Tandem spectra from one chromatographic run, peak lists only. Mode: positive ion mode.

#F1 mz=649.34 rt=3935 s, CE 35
>50%: 445.50,632.40. 15-50%: 414.31,516.13,525.70,552.33,569.16,597.24,605.59,606.22,610.88,614.31,622.55,641.73. <15%: 245.79,260.15,387.73,424.05,436.36,468.68,506.34,576.53.

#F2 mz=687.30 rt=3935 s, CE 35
>50%: 642.85,668.26,669.27. 15-50%: 455.09,493.34,507.25,511.34,525.40,541.47,552.42,556.59,583.50,599.55,627.40,628.01,628.75,637.66,650.57,651.43,665.30,670.30,675.09.

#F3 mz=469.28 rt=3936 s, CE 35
>50%: 307.22,451.22. 15-50%: 159.11,215.20,233.18,323.25,341.25,415.39,433.24. <15%: 134.95,144.92,171.08,182.95,201.06,213.15,227.13,249.16,251.18,275.17,305.19,359.11,375.45.

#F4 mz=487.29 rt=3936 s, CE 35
>50%: 469.28. <15%: 159.12,189.16,237.33,255.24,281.05,307.53,327.12,334.28,345.19,355.19,358.25,359.44,369.29,395.46,413.28,431.11,441.46,443.29,446.28,459.28,470.33.

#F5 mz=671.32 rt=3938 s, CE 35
>50%: 509.32. 15-50%: 347.14,365.17,421.28,510.36. <15%: 305.18,366.31,422.28,653.30.

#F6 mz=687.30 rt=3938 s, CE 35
>50%: 511.21,668.33,669.47. 15-50%: 204.03,220.22,275.21,349.14,467.20,524.78,525.41,589.00,597.37,610.44,613.35,643.52,650.15,651.02,670.46. <15%: 379.27,391.19,538.31,541.19.

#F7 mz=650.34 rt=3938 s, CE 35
>50%: 578.95,614.13,631.90. 15-50%: 307.43,324.95,378.86,435.98,488.52,534.36,552.69,559.57,565.32,569.41,573.55,601.24,622.88,632.64. <15%: 342.33,480.56,487.17,494.23,545.36.

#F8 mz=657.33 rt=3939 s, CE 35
>50%: 275.15,493.27,495.30,511.35. 15-50%: 204.05,220.16,291.18,639.34,640.48. <15%: 203.01,219.10,292.39,378.15,421.35,437.26,454.31,494.10,522.24,597.30,647.52.

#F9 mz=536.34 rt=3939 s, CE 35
>50%: 518.28. <15%: 359.75,367.11,372.30,373.73,397.33,438.30,455.40,461.28,491.00,492.34,501.27,507.22,519.12,527.08.

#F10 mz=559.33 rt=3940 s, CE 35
>50%: 523.29,541.28. 15-50%: 505.34,540.65. <15%: 487.34.

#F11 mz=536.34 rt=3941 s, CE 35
>50%: 518.33. <15%: 269.18,299.13,313.12,358.29,363.34,372.28,395.59,397.07,406.27,423.98,438.73,462.41,467.02,478.68,494.28,500.31,505.81,514.36,515.61,519.23,525.69.

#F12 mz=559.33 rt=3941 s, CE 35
>50%: 524.35,541.41,542.27. 15-50%: 506.26,523.26. <15%: 373.17,427.76,479.20,488.59,497.28,501.81,505.34,510.32,532.85,551.23.

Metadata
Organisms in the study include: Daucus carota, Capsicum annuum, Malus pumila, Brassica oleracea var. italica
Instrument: LTQ-FT (Thermo Fisher Scientific)
Sample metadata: tissue: stalk and floret; organism: Brassica oleracea var. italica; isolate: KDRI2022_SE62_KP002
Data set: LC-MS analysis of 15 vegetables and fruits
Accession: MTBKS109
